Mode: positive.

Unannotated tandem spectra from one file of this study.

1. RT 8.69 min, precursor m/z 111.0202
[
88.004|538
90.507|230
99.512|999
111.020|879
]

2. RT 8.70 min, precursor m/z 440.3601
[
109.101|179
422.350|338
440.362|999
]

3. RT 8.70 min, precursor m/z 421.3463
[
421.346|999
]

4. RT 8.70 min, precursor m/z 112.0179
[
89.002|512
91.505|204
100.510|999
112.018|927
]

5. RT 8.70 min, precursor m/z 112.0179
[
89.002|349
91.505|164
100.510|776
112.018|999
]

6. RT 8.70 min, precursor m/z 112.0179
[
100.510|436
112.018|999
]

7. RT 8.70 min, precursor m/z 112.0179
[
89.002|496
100.510|997
112.018|999
]

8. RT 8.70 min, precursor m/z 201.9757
[
178.960|999
]

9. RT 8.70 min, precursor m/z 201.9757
[
178.960|999
]

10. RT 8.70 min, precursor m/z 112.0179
[
89.002|533
100.510|999
112.018|902
]

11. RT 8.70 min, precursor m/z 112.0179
[
89.002|254
100.510|599
112.018|999
]

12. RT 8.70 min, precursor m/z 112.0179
[
89.002|470
100.510|837
112.018|999
]

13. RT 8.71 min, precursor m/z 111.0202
[
42.034|82
88.004|535
97.010|161
100.014|70
111.020|999
]

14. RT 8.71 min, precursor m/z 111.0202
[
88.004|440
90.507|178
97.009|132
99.512|999
100.510|76
108.517|70
111.020|839
]

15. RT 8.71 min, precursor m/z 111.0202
[
42.034|119
78.999|173
88.004|563
97.010|127
111.020|999
]

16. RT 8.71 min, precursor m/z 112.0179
[
89.002|890
98.007|258
100.510|999
112.018|824
]

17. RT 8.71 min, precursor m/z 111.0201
[
42.034|133
88.004|999
97.009|326
111.020|802
]

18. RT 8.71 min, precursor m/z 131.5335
[
88.004|206
90.507|150
99.512|453
100.510|89
111.020|999
111.522|82
112.018|188
131.534|214
]

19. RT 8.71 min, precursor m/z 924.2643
[
924.265|999
]

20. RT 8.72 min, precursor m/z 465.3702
[
465.370|999
]

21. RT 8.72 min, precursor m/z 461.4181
[
460.415|999
461.418|335
]

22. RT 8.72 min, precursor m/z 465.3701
[
51.708|50
465.370|999
]

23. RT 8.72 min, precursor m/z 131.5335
[
131.533|999
]

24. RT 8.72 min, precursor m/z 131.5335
[
42.034|102
88.004|739
89.002|124
97.010|161
111.020|999
112.018|182
115.964|171
]

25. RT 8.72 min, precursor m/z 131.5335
[
88.004|396
111.020|999
112.018|175
115.964|99
]

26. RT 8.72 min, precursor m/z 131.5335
[
88.004|417
90.507|156
99.512|527
111.020|999
112.018|195
131.534|196
]

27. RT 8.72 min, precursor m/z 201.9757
[
202.053|32
202.078|999
]

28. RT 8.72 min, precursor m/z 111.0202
[
88.004|442
90.507|202
97.010|144
99.512|999
100.510|85
108.517|86
111.020|984
]

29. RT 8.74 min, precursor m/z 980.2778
[
980.278|999
]

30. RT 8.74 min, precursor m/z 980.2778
[
149.045|130
167.055|69
221.085|147
225.043|117
239.095|147
281.051|121
285.010|76
299.062|318
355.070|274
359.029|143
415.036|57
429.088|335
503.107|232
980.278|999
]

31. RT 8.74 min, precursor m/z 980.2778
[
149.045|145
167.055|74
221.085|193
225.043|139
239.095|178
281.051|136
285.010|87
299.062|383
355.070|347
359.028|186
415.037|89
429.088|399
503.107|240
980.277|999
]

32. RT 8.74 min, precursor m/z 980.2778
[
149.045|134
167.056|68
221.085|141
225.043|131
239.095|171
281.051|118
285.010|74
299.062|338
355.070|305
359.028|159
415.036|66
429.089|373
503.107|227
980.277|999
]

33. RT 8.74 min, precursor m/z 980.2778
[
149.045|132
167.055|76
221.085|141
225.043|131
239.095|170
281.051|123
285.010|82
299.062|349
355.070|294
359.029|165
415.037|69
429.088|344
503.107|246
980.278|999
]

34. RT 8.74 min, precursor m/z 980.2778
[
149.045|149
167.055|68
221.084|152
225.043|140
239.095|156
281.051|107
285.010|76
299.062|350
355.070|278
359.029|160
415.037|69
429.089|336
503.107|216
980.278|999
]

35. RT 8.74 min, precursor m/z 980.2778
[
149.045|127
167.055|71
221.085|145
225.043|142
239.095|153
281.051|112
285.010|82
299.062|360
355.070|304
359.029|174
415.036|70
429.088|384
503.107|233
980.277|999
]

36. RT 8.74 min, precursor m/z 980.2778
[
149.045|122
167.055|80
221.084|136
225.043|118
239.095|151
281.051|102
285.009|73
299.062|331
355.070|258
359.028|152
415.036|73
429.088|321
503.107|191
980.277|999
]

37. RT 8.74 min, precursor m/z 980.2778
[
149.045|126
167.056|75
221.084|131
225.043|120
239.095|149
281.051|98
285.010|74
299.062|323
355.070|270
359.028|149
415.037|65
429.089|315
503.107|213
980.277|999
]

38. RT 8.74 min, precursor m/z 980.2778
[
149.045|123
167.056|92
221.084|140
225.043|134
239.095|170
281.051|114
285.010|76
299.062|331
355.070|287
359.029|162
415.036|83
429.089|338
503.107|220
980.277|999
]

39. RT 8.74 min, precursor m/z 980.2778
[
149.045|156
221.085|162
225.043|146
239.095|154
281.051|143
285.010|75
299.062|359
355.070|309
359.028|157
415.037|87
429.089|353
503.107|228
980.277|999
]

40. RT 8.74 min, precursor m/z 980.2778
[
149.045|123
167.056|84
221.085|147
225.043|140
239.095|153
281.051|111
299.062|358
355.070|280
359.029|164
429.089|353
503.107|214
980.277|999
]

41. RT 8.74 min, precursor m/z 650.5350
[
632.523|999
650.526|520
]

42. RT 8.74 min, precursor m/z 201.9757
[
178.960|999
201.975|761
]

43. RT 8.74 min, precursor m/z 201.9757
[
178.959|999
201.976|554
]

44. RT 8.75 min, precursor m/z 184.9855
[
161.970|913
184.986|999
]

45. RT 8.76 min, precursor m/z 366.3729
[
366.373|999
]

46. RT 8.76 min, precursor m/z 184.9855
[
184.986|999
]

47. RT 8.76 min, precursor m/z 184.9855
[
161.970|999
184.986|921
]

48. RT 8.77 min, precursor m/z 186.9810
[
184.986|999
186.981|414
]

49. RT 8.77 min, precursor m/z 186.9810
[
186.981|999
]

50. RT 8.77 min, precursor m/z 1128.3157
[
149.045|198
221.085|252
225.043|184
239.095|208
281.051|136
285.010|112
299.062|330
355.070|538
359.029|171
429.089|443
503.108|107
1128.318|999
]

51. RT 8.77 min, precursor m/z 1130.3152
[
149.045|141
221.085|159
225.043|129
239.095|129
285.009|75
299.062|189
355.070|281
356.071|121
357.068|92
359.028|86
429.089|200
430.089|111
431.087|110
1130.316|999
]

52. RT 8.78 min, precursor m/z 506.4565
[
506.456|999
]

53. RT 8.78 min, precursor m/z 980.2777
[
149.045|882
167.055|273
221.085|463
225.043|690
239.095|340
281.051|453
283.031|229
285.010|350
299.062|999
355.070|712
359.028|352
415.036|237
429.089|747
503.107|326
]

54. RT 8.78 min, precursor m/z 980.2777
[
149.045|830
167.056|377
221.084|491
225.043|758
239.095|362
281.051|453
283.031|320
285.010|337
299.062|999
344.977|257
355.070|754
359.029|361
429.088|767
503.107|317
]

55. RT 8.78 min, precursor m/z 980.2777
[
149.045|767
167.055|359
221.084|439
225.043|672
239.095|385
281.051|405
283.030|253
285.010|291
299.062|999
355.070|751
359.029|361
415.037|241
429.088|753
503.107|318
]

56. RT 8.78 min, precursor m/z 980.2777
[
149.045|802
167.055|372
221.084|451
225.043|756
239.095|394
281.051|411
283.031|288
285.010|326
299.062|999
355.070|728
359.028|376
415.036|254
429.088|822
503.107|380
]

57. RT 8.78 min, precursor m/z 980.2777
[
149.045|762
167.055|428
221.084|435
225.043|717
239.095|414
281.051|397
283.031|301
285.010|295
299.062|999
355.070|834
359.028|350
415.037|274
429.088|843
503.108|339
]

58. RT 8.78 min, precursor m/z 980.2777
[
149.045|677
167.055|357
221.084|406
225.043|646
239.095|369
281.051|332
283.030|280
285.010|317
299.062|999
344.976|224
355.070|718
359.028|336
429.089|730
503.107|338
]

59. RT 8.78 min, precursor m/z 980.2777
[
114.073|255
149.045|721
167.055|438
221.084|434
225.043|749
239.095|394
281.051|391
283.030|266
285.010|307
299.062|999
355.070|782
359.028|364
429.088|798
503.107|372
]

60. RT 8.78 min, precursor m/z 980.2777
[
114.073|338
149.045|753
167.055|451
221.085|445
225.043|744
239.095|410
281.051|418
283.031|311
285.010|341
299.062|999
355.070|787
359.028|331
429.089|819
503.107|330
]

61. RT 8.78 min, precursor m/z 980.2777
[
149.045|839
167.055|398
221.084|460
225.043|797
281.051|432
299.062|999
355.070|772
429.089|782
]

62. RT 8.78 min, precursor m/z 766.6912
[
766.691|999
]

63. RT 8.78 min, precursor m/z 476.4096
[
476.410|999
]

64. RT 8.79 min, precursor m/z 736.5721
[
736.572|999
]

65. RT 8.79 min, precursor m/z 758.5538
[
758.553|999
]

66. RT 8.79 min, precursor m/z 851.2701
[
848.271|999
849.272|820
851.270|344
]

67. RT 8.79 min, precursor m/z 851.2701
[
355.070|815
356.071|730
357.068|579
371.101|873
372.102|936
373.099|813
851.269|999
]

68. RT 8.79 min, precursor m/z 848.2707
[
848.271|999
]

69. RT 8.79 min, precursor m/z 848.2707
[
223.063|107
225.043|137
281.051|127
285.010|291
299.062|300
355.070|715
359.029|243
371.101|999
429.089|308
445.120|513
848.273|387
]

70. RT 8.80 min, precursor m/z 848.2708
[
281.051|143
285.010|315
299.062|330
355.070|758
359.028|230
371.101|999
429.089|334
445.120|496
848.271|283
]

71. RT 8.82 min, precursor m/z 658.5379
[
618.545|805
619.549|337
620.552|78
658.538|999
]

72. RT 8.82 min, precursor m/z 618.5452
[
618.545|999
]

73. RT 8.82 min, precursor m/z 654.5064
[
72.723|50
654.506|999
]

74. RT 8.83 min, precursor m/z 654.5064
[
654.506|999
]

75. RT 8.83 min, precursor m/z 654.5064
[
72.723|51
626.512|33
654.505|999
]

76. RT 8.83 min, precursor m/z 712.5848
[
79.177|36
712.578|999
]

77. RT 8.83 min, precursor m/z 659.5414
[
658.538|999
659.541|414
]

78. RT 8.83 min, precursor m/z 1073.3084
[
1072.308|967
1073.308|999
]

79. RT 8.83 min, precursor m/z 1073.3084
[
149.045|186
285.010|409
299.062|430
355.070|999
356.071|493
359.029|311
371.102|878
372.102|438
429.089|484
430.090|297
445.120|469
446.121|314
1038.271|284
1073.309|954
]

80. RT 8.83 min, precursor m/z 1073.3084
[
281.051|234
285.010|384
299.062|442
355.070|999
356.071|503
359.029|348
371.101|813
372.102|419
429.089|482
430.089|303
445.120|386
446.121|266
1038.272|219
1073.311|758
]

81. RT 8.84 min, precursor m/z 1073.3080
[
149.045|436
225.043|702
266.999|246
268.978|338
281.051|260
283.030|242
285.009|610
299.062|565
355.070|999
356.071|504
359.028|279
371.101|420
429.089|440
430.090|293
]

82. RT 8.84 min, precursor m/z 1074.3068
[
285.009|410
299.061|387
355.070|869
356.071|400
357.068|393
359.028|308
371.101|754
372.102|358
373.100|315
429.089|423
430.089|233
445.120|387
1039.269|325
1074.308|999
]

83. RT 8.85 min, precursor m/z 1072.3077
[
149.045|152
225.043|149
281.051|183
285.010|363
299.062|409
341.018|127
355.070|999
359.028|305
371.101|848
429.089|513
445.120|464
503.107|186
1037.268|165
1072.310|536
]

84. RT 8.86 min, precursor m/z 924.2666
[
924.268|999
]

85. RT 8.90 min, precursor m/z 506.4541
[
56.273|48
73.065|57
506.454|999
]

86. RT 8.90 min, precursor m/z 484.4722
[
484.472|999
]

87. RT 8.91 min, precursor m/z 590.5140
[
590.514|999
]

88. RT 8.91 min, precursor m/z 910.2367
[
908.238|999
910.237|799
]

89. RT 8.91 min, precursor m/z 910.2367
[
355.070|386
357.068|234
371.101|308
910.238|999
]

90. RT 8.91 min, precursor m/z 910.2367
[
909.778|999
910.236|312
]

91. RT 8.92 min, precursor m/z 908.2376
[
114.073|169
149.045|196
223.064|158
225.043|743
266.999|189
268.978|198
281.051|249
283.030|260
285.010|559
299.062|616
355.070|999
359.029|235
371.101|497
429.088|436
]
